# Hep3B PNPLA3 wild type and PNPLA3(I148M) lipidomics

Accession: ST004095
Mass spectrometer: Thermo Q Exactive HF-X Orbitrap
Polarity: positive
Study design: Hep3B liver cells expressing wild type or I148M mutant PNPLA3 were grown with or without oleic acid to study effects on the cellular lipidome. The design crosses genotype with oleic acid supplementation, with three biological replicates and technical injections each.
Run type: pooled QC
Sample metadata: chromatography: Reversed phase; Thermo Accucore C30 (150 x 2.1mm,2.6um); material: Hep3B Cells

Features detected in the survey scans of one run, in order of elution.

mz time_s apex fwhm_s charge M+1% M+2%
470.215 194 5.7e5 10 1 24 51
470.348 195 6.5e5 8 1 23 -
358.368 198 1.1e6 12 1 26 -
536.371 199 6.3e5 13 1 33 -
508.376 200 5.5e5 14 1 29 -
554.176 207 1.9e6 7 1 49 32
371.101 207 1.2e6 7 1 34 16
582.208 208 8.0e5 7 1 44 29
369.384 216 8.9e5 10 1 27 -
716.551 222 9.2e5 65 - - -
430.389 222 8.0e5 7 1 27 -
672.525 225 1.5e6 25 - - -
628.499 228 2.0e6 22 1 37 7
650.439 230 2.2e6 27 1 38 9
428.373 230 9.8e5 9 1 29 -
374.363 231 5.6e5 11 1 24 -
584.473 232 2.6e6 20 1 34 8
540.447 236 3.5e6 16 1 29 6
352.245 237 6.2e5 24 - - -
676.454 238 1.6e6 22 1 38 12
496.420 239 3.2e6 17 1 33 5
562.326 239 7.7e5 10 - - -
524.417 240 9.9e5 12 - - -
520.878 240 6.2e5 6 - - -
527.899 240 6.0e5 7 - - -
376.318 241 1.7e6 14 1 26 -
336.326 241 7.5e5 15 1 28 -
354.336 242 1.4e6 15 1 20 -
379.281 243 3.8e6 14 1 25 -
743.560 243 1.2e6 7 1 44 13
339.289 243 6.5e5 8 1 27 -
761.574 243 6.4e5 6 1 26 -
738.606 243 6.0e5 5 1 51 -
504.306 244 1.3e6 7 1 32 -
357.300 244 6.8e5 8 1 21 -
452.394 245 2.4e6 15 1 25 5
341.305 245 9.5e5 8 1 18 -
550.386 245 5.0e6 11 1 33 7
408.368 248 1.6e6 13 1 27 -
391.341 248 7.7e5 9 1 21 -
508.340 249 9.7e5 8 1 27 -
364.342 253 6.6e5 14 1 27 -
533.280 265 5.7e5 14 1 44 -
430.364 272 2.3e6 13 1 25 5
431.384 272 1.9e6 14 1 24 4
228.196 272 1.4e6 13 1 14 -
226.180 272 1.1e6 13 1 14 -
408.308 272 1.0e6 14 1 25 -
538.387 272 8.3e5 14 1 31 -
508.376 286 8.9e5 18 - - -
628.194 295 2.4e6 6 1 61 43
655.205 295 6.3e5 6 1 37 32
510.392 296 1.1e6 17 1 26 5
538.387 297 1.9e6 14 1 27 6
430.364 300 1.3e6 12 1 24 -
228.196 300 1.2e6 13 1 16 -
431.384 300 1.2e6 12 1 26 -
244.191 301 7.7e5 13 1 14 -
746.678 310 3.4e6 17 1 55 14
284.295 319 1.7e6 11 1 18 -
429.210 323 1.7e6 13 - - -
424.255 323 9.8e5 10 1 24 7
407.228 323 7.4e5 9 1 24 -
739.573 329 1.1e6 10 1 49 21
288.922 329 5.9e5 18 - - -
723.601 329 4.2e6 33 1 47 13
352.246 330 5.8e5 25 - - -
746.676 333 3.3e6 7 1 55 15
745.656 334 4.7e6 6 - - -
725.687 334 7.8e5 5 1 49 -
276.268 336 6.3e5 8 1 22 -
464.373 341 1.2e6 15 1 29 -
422.326 345 5.7e5 16 1 30 -
798.587 347 7.7e6 12 1 51 15
819.516 347 4.9e6 12 1 45 19
279.159 347 2.7e6 12 1 15 -
209.081 347 2.5e6 12 - - -
520.436 347 1.1e6 15 - - -
438.319 347 5.9e5 14 1 32 -
408.310 347 5.6e5 12 1 32 -
464.337 348 2.2e6 15 1 31 -
438.348 348 6.3e5 16 - - -
490.389 348 5.8e5 16 1 31 -
435.321 349 4.7e6 17 - - -
450.357 349 1.6e6 17 1 37 -
393.297 357 2.4e6 8 1 25 3
371.315 357 6.6e5 12 1 28 -
416.373 357 5.8e5 8 1 26 -
578.418 360 8.0e5 16 1 34 8
552.402 362 1.7e6 16 - - -
536.371 364 5.6e5 8 1 30 -
553.406 364 5.5e5 15 1 20 -
746.672 371 3.4e6 28 1 56 16
683.608 371 1.9e6 29 1 47 15
745.656 372 6.6e6 26 - - -
665.597 372 2.1e6 29 1 48 13
718.646 372 1.3e6 19 1 51 13
723.601 373 6.6e6 27 1 51 13
739.574 373 1.1e6 21 1 49 18
759.672 373 5.7e5 21 - - -
